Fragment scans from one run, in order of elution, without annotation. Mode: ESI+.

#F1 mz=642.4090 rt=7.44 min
**+++, 50-100%** 642.4073
**++, 15-50%** 131.0736 606.3975
**+, 0-15%** 103.0802 117.0953 132.0792 165.0954 175.1369 189.1156 247.1580 259.1416 279.2339 288.1637 321.2435 343.2276 346.2732 377.2125 469.3669 470.3706 606.8975 607.4069 607.9083

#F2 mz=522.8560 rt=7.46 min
**+++, 50-100%** 184.0768
**++, 15-50%** 104.1105 175.1378 331.1707 496.3294
**+, 0-15%** 117.0595 117.0945 131.0755 157.1073 159.1051 185.0785 313.2119 341.3115 389.2144 389.2573 390.2218 443.2531 447.2565 496.8312 505.3032 519.6616 520.3381

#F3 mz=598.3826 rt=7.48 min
**+++, 50-100%** 598.3826
**++, 15-50%** 562.3710
**+, 0-15%** 103.0798 117.0954 131.0744 132.0775 133.0884 137.1373 173.1339 175.1364 189.1167 230.1191 261.2218 279.2365 297.2396 327.1746 337.2580 462.2701 501.2975 562.8734 563.3732 563.8775

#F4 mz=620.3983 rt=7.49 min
**+++, 50-100%** 620.3943
**++, 15-50%** 131.0735 584.3856
**+, 0-15%** 103.0786 117.0946 132.0782 135.1195 175.1355 189.1165 193.1181 233.1787 327.1746 353.2019 371.2140 372.2150 477.9961 540.0139 584.8882 585.3888

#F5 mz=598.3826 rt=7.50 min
**+++, 50-100%** 598.3812
**+, 0-15%** 103.0428 103.0799 117.0953 131.0744 133.0877 149.1368 175.1342 176.1395 230.1221 233.1786 279.2363 313.2008 337.2496 389.2473 462.2755 562.3700 562.8711 563.0871 563.3801 569.3712 595.3519

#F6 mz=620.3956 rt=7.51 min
**+++, 50-100%** 620.3957
**+, 0-15%** 103.0436 103.0772 117.0946 118.1001 131.0736 133.0898 175.1368 233.1772 353.2020 371.2155 405.2111 521.3122 540.0136 558.0154 579.3362 584.3840 584.8890 585.3826 591.3935 591.9033 617.3992

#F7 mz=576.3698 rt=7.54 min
**+++, 50-100%** 576.3682
**+, 0-15%** 87.0496 103.0429 103.0799 108.0893 115.0804 117.0944 131.0747 175.1348 233.1773 313.2719 317.1620 375.2024 433.2386 481.3648 540.3600 540.8665 541.3582 541.8631 547.3667 547.8647 574.3527

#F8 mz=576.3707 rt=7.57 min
**+++, 50-100%** 576.3692
**+, 0-15%** 87.0510 99.0854 103.0435 108.0885 115.0784 117.0956 131.0736 157.1249 175.1360 233.1790 265.0437 375.2007 433.2406 447.3000 491.2871 540.3589 540.8658 547.3630 547.8625 549.3307 573.3518

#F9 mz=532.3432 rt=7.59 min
**+++, 50-100%** 532.3426
**++, 15-50%** 496.3333 496.8333
**+, 0-15%** 81.0363 81.0763 99.0836 103.0788 117.0950 131.0736 132.0787 201.0971 259.1426 327.1831 371.2421 385.2233 403.2280 447.2991 461.2766 497.3362 497.8402 505.3336 529.3234

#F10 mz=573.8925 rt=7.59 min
**+++, 50-100%** 103.0447 117.0952 157.1281 175.1365 375.2025 433.2418 491.2874 540.3589 547.3698 549.3231
**++, 15-50%** 87.0502 115.0799 131.0755 233.1802 253.2211 276.0672 313.1989 371.2446 389.2546 447.2872 547.8617 570.3881

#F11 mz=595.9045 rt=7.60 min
**+++, 50-100%** 103.0434 117.0958 175.1340 233.1766 303.1423 419.2275 477.2716 562.3689
**++, 15-50%** 99.0840 157.1268 205.1066 255.1601 325.1820 361.1874 389.2539 487.3237 535.3068 569.3806 569.8772 592.3955 593.3453 594.3467

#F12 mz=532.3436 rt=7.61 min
**+++, 50-100%** 532.3428
**++, 15-50%** 496.3319 496.8347
**+, 0-15%** 99.0868 103.0780 117.0950 131.0740 132.0767 159.1212 175.1335 194.1078 230.1237 259.1429 331.2058 371.2472 389.2554 447.3004 461.2712 487.3317 497.3312 497.8397 505.3347

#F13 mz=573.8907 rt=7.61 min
**+++, 50-100%** 103.0431 175.1358 547.3672
**++, 15-50%** 99.0853 117.0954 131.0735 145.0919 157.1084 253.2160 255.1580 317.1594 375.2012 389.2513 433.2496 447.2969 491.2823 540.3613 540.8444 547.8763 570.3770 571.3831 572.3386

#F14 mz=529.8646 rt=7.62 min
**+++, 50-100%** 496.3319
**++, 15-50%** 131.0736 496.8341 497.3371
**+, 0-15%** 87.0473 103.0821 117.0951 175.1376 255.1609 331.2131 389.2481 447.2992 527.3395

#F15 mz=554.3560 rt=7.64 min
**+++, 50-100%** 554.3552
**+, 0-15%** 89.0660 99.0875 103.0444 108.0919 117.0577 117.0946 145.0882 175.1372 255.1584 313.2073 313.2758 314.2847 331.1741 371.2379 389.2174 447.2549 487.3251 516.3466 518.3387 525.3556 525.8658

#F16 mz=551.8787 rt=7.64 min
**+++, 50-100%** 313.2762 447.2586 525.3523
**++, 15-50%** 87.0493 89.0660 103.0437 117.0592 117.0945 133.0895 145.0889 157.1277 175.1373 233.1745 255.1592 313.1994 331.2083 389.2102 389.2523 429.2787 505.2986 525.8580 526.3523

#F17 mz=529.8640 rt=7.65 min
**+++, 50-100%** 496.3310
**++, 15-50%** 131.0733 496.8355
**+, 0-15%** 87.0499 89.0649 99.0861 133.0898 135.1203 175.1343 201.1016 497.3340 519.3176

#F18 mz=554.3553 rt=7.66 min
**+++, 50-100%** 554.3559
**+, 0-15%** 87.0493 117.0602 117.0929 133.0880 145.0892 175.1365 233.1793 313.2038 313.2789 331.1747 331.2121 371.2441 389.2159 429.2745 447.2602 448.2531 505.2940 518.8501 525.3511 525.8554 526.3517

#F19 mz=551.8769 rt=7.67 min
**+++, 50-100%** 313.2746 525.3563
**++, 15-50%** 117.0952 118.0990 145.0912 157.1073 157.1274 175.1367 233.1792 313.1635 313.1988 331.1774 331.2076 389.2155 390.2207 447.2567 505.2981 525.8589
**+, 0-15%** 117.0574 131.0742 518.3398 549.3680

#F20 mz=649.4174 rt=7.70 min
**+++, 50-100%** 649.4169
**+, 0-15%** 99.0835 103.0804 117.0959 131.0746 132.0769 175.1375 189.1102 233.1772 613.4084 613.9096 614.4009 620.4117 646.4426 647.4447

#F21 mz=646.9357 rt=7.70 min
**+++, 50-100%** 117.0958 131.0753 175.1356 613.4048
**++, 15-50%** 103.0825 233.1763 279.2352 335.2522 613.9052 614.4111 643.4311 644.4474 645.3851 645.4318
**+, 0-15%** 133.0885 157.1285 291.2175 313.1834 347.1698 353.2227 405.2049 627.4299

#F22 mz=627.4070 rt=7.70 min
**+++, 50-100%** 627.4022
**+, 0-15%** 103.0448 103.0802 115.0785 117.0955 131.0741 175.1360 186.1282 189.1159 313.1996 347.1966 361.1830 403.2299 443.2657 519.3067 591.3937 591.8931 592.3970 598.4041 625.3862

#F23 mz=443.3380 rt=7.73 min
**+++, 50-100%** 443.3358
**+, 0-15%** 93.0739 95.0897 105.0742 107.0910 109.1057 119.0899 121.1036 133.1044 147.1205 149.1362 151.0768 161.1384 163.1546 165.0953 175.1506 187.1513 189.1684 201.1321 215.1835 217.1969 423.3527

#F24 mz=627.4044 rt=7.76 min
**+++, 50-100%** 627.4036
**+, 0-15%** 99.0838 103.0428 117.0955 131.0734 175.1366 186.1278 233.1789 313.2018 361.1874 371.2435 389.2574 419.2242 447.3007 477.2668 535.3144 536.3024 591.3940 591.8937 593.3541 598.4020 598.9023

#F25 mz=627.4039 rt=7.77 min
**+++, 50-100%** 627.4027
**+, 0-15%** 103.0418 115.0797 117.0954 147.0685 157.1079 157.1241 175.1365 186.1279 233.1777 313.2008 331.2107 361.1856 371.2427 389.2539 419.2282 477.2711 535.3087 591.3924 593.3513 598.3994 598.9048

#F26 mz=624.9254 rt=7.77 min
**+++, 50-100%** 622.0281
**++, 15-50%** 87.0492 103.0440 117.0959 157.1242 175.1359 233.1780 419.2296 477.2721 535.3051 593.3451 598.3971 621.4229 623.0378
**+, 0-15%** 99.0843 157.1063 205.1101 313.2028 361.1841 540.0040 591.3950 598.8934

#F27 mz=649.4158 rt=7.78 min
**+++, 50-100%** 649.4163
**+, 0-15%** 103.0445 117.0956 131.0751 157.1066 157.1269 175.1370 186.1277 233.1807 313.1990 331.2147 347.1665 389.2535 405.2065 429.2815 447.2898 463.2508 471.3821 521.2896 579.3385 637.3767 647.4447

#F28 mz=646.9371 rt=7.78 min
**+++, 50-100%** 117.0943 175.1357 643.4248
**++, 15-50%** 87.0497 99.0846 103.0431 131.0745 157.1063 233.1778 313.2016 347.1674 389.2527 471.3843 579.3330 613.4051 620.4103 620.9216 637.3753 643.9295 644.4406 645.3747 645.4316

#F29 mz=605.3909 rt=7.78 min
**+++, 50-100%** 605.3899
**+, 0-15%** 87.0485 99.0850 103.0422 108.0897 117.0957 131.0756 157.1256 165.0946 175.1360 233.1788 265.0460 313.1980 317.1580 375.2005 433.2404 491.2826 549.3210 569.3881 569.8741 576.3908 576.8889

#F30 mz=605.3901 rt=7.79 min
**+++, 50-100%** 605.3899
**+, 0-15%** 87.0478 103.0435 108.0915 117.0959 157.1248 165.0946 175.1380 233.1776 255.1576 317.1574 331.2104 375.1990 389.2525 433.2453 491.2817 492.2856 549.3229 569.3776 576.3846 576.8896 603.4065

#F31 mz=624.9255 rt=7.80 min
**+++, 50-100%** 622.0294
**++, 15-50%** 117.0946 157.1278 175.1373 233.1755 361.1842 419.2258 598.9015 621.4199 621.9123
**+, 0-15%** 99.0857 103.0427 147.0697 157.1097 186.1267 255.1618 447.2904 535.3121 540.0075 593.3552 598.3992 623.0275

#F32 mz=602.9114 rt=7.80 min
**+++, 50-100%** 117.0958 175.1372 491.2877 549.3245 576.3885
**++, 15-50%** 87.0484 99.0850 103.0424 108.0891 131.0738 157.1071 157.1256 165.0926 233.1772 255.1591 265.0466 313.2010 331.2122 375.2015 433.2414 459.2494 576.8870

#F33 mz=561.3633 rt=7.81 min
**+++, 50-100%** 561.3632
**++, 15-50%** 525.3523 525.8527
**+, 0-15%** 103.0794 117.0954 131.0736 145.0894 175.1385 189.1175 259.1452 313.1997 371.2441 389.2578 443.2759 447.2945 526.3617 526.8665 558.0250 558.3616 558.6866 559.0302 559.3560

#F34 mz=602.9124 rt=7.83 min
**+++, 50-100%** 117.0950 165.0948 175.1366 433.2403 576.3808 576.8901
**++, 15-50%** 87.0478 99.0868 103.0427 115.0804 157.1257 233.1793 265.0476 313.2030 317.1632 375.2050 459.2581 491.2825 505.3338 549.3195 599.4081 599.9037

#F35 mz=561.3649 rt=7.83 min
**+++, 50-100%** 561.3627
**++, 15-50%** 525.3534 525.8538
**+, 0-15%** 117.0937 131.0734 145.0903 175.1371 233.1767 327.1825 346.1948 389.2487 461.2773 505.3392 526.3588 558.0258 558.3630 558.7006 559.0314 559.3549

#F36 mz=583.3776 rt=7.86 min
**+++, 50-100%** 583.3771
**+, 0-15%** 99.0856 117.0588 117.0955 145.0896 175.1377 233.1780 313.2062 331.1749 339.2932 340.2963 371.2433 389.2125 389.2513 447.2550 447.2827 448.2653 505.3017 547.3650 554.3731 554.8787 555.3784

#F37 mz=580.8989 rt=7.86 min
**+++, 50-100%** 117.0952 145.0903 339.2935 554.3751
**++, 15-50%** 87.0499 99.0848 115.0800 175.1363 313.1967 331.1793 340.2933 389.2157 447.2521 505.2984 547.3656 554.8694 563.3414 579.3575
**+, 0-15%** 233.1762 313.1664 447.3036 448.2611

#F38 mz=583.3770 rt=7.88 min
**+++, 50-100%** 583.3775
**+, 0-15%** 117.0598 117.0948 145.0895 175.1372 186.1266 233.1769 313.2025 331.1751 331.2137 339.2925 371.2473 389.2148 389.2548 447.2592 447.2956 505.3027 506.3014 554.3776 554.8784 555.3793 563.3440

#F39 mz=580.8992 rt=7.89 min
**+++, 50-100%** 117.0953 145.0895 175.1379 339.2894 447.2583 554.3779 554.8727
**++, 15-50%** 99.0838 108.0920 115.0779 117.0586 131.0723 157.1063 175.0997 233.1807 331.2131 389.2206 448.2625 505.3061 506.3015 563.3365 577.8813

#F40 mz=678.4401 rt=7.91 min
**+++, 50-100%** 678.4366
**+, 0-15%** 87.0475 115.0798 117.0953 131.0728 133.0894 157.1284 175.1373 215.1466 233.1726 291.2156 313.1975 347.1732 371.2453 521.2820 579.3365 631.4445 637.3692 642.4213 642.9248 675.4250 676.4174

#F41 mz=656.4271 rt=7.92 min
**+++, 50-100%** 656.4237
**+, 0-15%** 103.0810 117.0954 131.0744 175.1365 201.0944 205.1112 233.1810 291.2193 371.2411 403.2231 620.4105 620.9172 621.4138

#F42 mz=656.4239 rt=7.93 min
**+++, 50-100%** 656.4233
**+, 0-15%** 87.0493 99.0849 103.0443 103.0796 108.0895 117.0950 131.0733 157.1250 175.1371 186.1256 233.1775 389.2534 419.2232 593.3455 620.4124 620.9174 621.4177 627.4314 627.9163 628.4301 637.4095

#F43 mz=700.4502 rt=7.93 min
**+++, 50-100%** 700.4496
**+, 0-15%** 99.0845 115.0788 117.0951 131.0745 157.1098 157.1240 158.0783 175.1358 233.1780 255.1630 313.1998 331.2128 389.2556 391.1944 447.2965 449.2348 507.2805 565.3226 623.3608 671.4523 681.4086

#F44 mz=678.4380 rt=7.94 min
**+++, 50-100%** 678.4368
**+, 0-15%** 87.0480 103.0422 117.0948 131.0745 157.1274 175.1358 186.1250 233.1782 331.2090 347.1703 405.2095 463.2549 521.2969 579.3395 637.3806 642.4263 642.9291 649.4363 649.9252 675.4361 676.4464

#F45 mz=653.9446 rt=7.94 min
**+++, 50-100%** 117.0953 175.1372
**++, 15-50%** 87.0500 103.0424 108.0910 115.0797 131.0722 132.0800 147.0700 186.1271 205.1108 233.1768 313.2000 361.1931 371.2407 419.2251 593.3563 620.4068 620.9151 650.4333 651.3982 652.3880

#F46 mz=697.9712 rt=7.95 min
**+++, 50-100%** 117.0940 175.1358 694.4614 694.9666
**++, 15-50%** 99.0853 115.0784 157.1075 186.1304 233.1776 313.2020 389.2592 391.1929 449.2371 565.3235 623.3688 671.4457 671.9507 681.3990 693.9600 695.4731
**+, 0-15%** 108.0891 331.2102

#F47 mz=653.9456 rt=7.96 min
**+++, 50-100%** 117.0952 175.1364
**++, 15-50%** 87.0484 99.0834 103.0435 115.0789 131.0775 147.0697 157.1069 157.1248 186.1290 233.1762 313.1981 361.1811 389.2512 477.2655 627.4229 627.9255 650.4396 651.4010 652.4031
**+, 0-15%** 108.0884

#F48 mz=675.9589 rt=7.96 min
**+++, 50-100%** 117.0953 175.1369 672.4467
**++, 15-50%** 87.0482 99.0859 103.0432 108.0915 131.0722 133.0887 157.1079 157.1267 186.1278 233.1787 313.1996 347.1694 447.2973 463.2489 521.2971 579.3414 637.3784 649.9355 672.9457

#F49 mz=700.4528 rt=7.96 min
**+++, 50-100%** 700.4501
**+, 0-15%** 87.0475 99.0858 103.0422 117.0953 131.0713 133.0906 175.1359 186.1275 233.1782 313.2021 333.1545 389.2548 391.1956 429.2864 449.2368 507.2755 565.3209 623.3583 671.4443 681.4055 682.4142

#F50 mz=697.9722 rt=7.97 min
**+++, 50-100%** 694.4633 694.9656
**++, 15-50%** 115.0801 117.0946 175.1361 233.1785 693.9641 695.4666
**+, 0-15%** 99.0857 131.0739 158.0794 235.1218 331.2095 333.1576 389.2534 391.1945 449.2382 507.2772 565.3141 623.3645 681.3917 696.4582

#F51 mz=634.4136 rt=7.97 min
**+++, 50-100%** 634.4109
**+, 0-15%** 87.0495 99.0865 103.0439 108.0906 115.0791 117.0955 157.1273 175.1358 233.1769 255.1574 331.2121 353.2306 375.2015 491.2834 549.3250 605.4059 605.9117 607.3661 631.3973 631.4542 632.4578

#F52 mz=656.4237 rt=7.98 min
**+++, 50-100%** 656.4234
**+, 0-15%** 87.0504 99.0861 103.0430 117.0953 147.0666 157.1079 175.1359 186.1266 233.1766 313.2011 361.1850 389.2500 419.2228 447.2919 477.2682 535.3107 593.3506 627.4183 627.9216 628.4183 651.3867

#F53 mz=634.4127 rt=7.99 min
**+++, 50-100%** 634.4099
**+, 0-15%** 87.0489 99.0849 103.0428 108.0899 115.0805 117.0958 161.0829 175.1351 186.1264 233.1770 353.2418 375.2013 389.2530 433.2419 447.2922 491.2874 549.3275 598.4036 605.4074 607.3760 631.4602

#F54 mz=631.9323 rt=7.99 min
**+++, 50-100%** 117.0950 175.1357
**++, 15-50%** 99.0842 103.0436 108.0894 115.0788 131.0753 133.0889 157.1060 157.1268 186.1292 233.1771 313.2007 375.2046 389.2532 433.2421 491.2818 549.3246 605.4168 605.9146 607.3656 629.4396

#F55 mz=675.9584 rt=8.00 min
**+++, 50-100%** 117.0959 672.4487
**++, 15-50%** 103.0430 108.0908 133.0891 157.1254 175.1361 233.1769 347.1709 405.2120 579.3374 637.3741 671.9443 672.9526
**+, 0-15%** 87.0492 99.0833 115.0792 131.0746 255.1546 313.1996 521.2981 673.4456

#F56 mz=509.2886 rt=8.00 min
**+++, 50-100%** 509.2899
**+, 0-15%** 373.2083

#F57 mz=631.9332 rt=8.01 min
**+++, 50-100%** 103.0434 117.0946 175.1353 607.3614
**++, 15-50%** 87.0477 99.0848 108.0901 115.0790 157.1248 161.0865 186.1255 233.1779 331.2121 375.2039 389.2546 433.2421 491.2808 549.3250 605.4044 605.9187 628.4174 629.4386

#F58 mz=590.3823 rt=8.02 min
**+++, 50-100%** 590.3843
**++, 15-50%** 554.3727 554.8751
**+, 0-15%** 99.0852 117.0937 131.0744 157.1073 175.1354 233.1764 277.2162 327.1871 371.2428 447.2934 461.2714 505.3365 519.3181 532.6884 554.8283 555.3768 555.8811 587.3890 587.4316

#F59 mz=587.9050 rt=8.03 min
**+++, 50-100%** 554.3745 554.8751
**++, 15-50%** 117.0950 131.0761 175.1360 555.3770
**+, 0-15%** 103.0802 115.0802 133.0894 177.1123 189.1134 233.1760 259.1402 273.1728 313.1898 389.2552 447.2950 461.2697 563.3867 584.3712 585.3793 586.3683

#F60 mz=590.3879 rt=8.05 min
**+++, 50-100%** 590.3846
**++, 15-50%** 554.3723
**+, 0-15%** 87.0479 99.0859 103.0796 117.0946 131.0747 175.1366 233.1759 389.2515 403.2190 411.3653 412.3747 447.3005 505.3329 554.8768 555.3789 555.8751 569.3096 587.4294

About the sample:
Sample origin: Mus musculus
Mass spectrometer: impact
Health: Chagas disease (infected)
Extract: 50% methanol
Infection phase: post
Treatment: Trypanosoma cruzi infection (CL+Luc)
Method: LC-MS C18 positive ESI, maXis Impact
Material: feces
Latitude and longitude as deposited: 32.84 N, 117.26 W
Time: day 7 post-infection
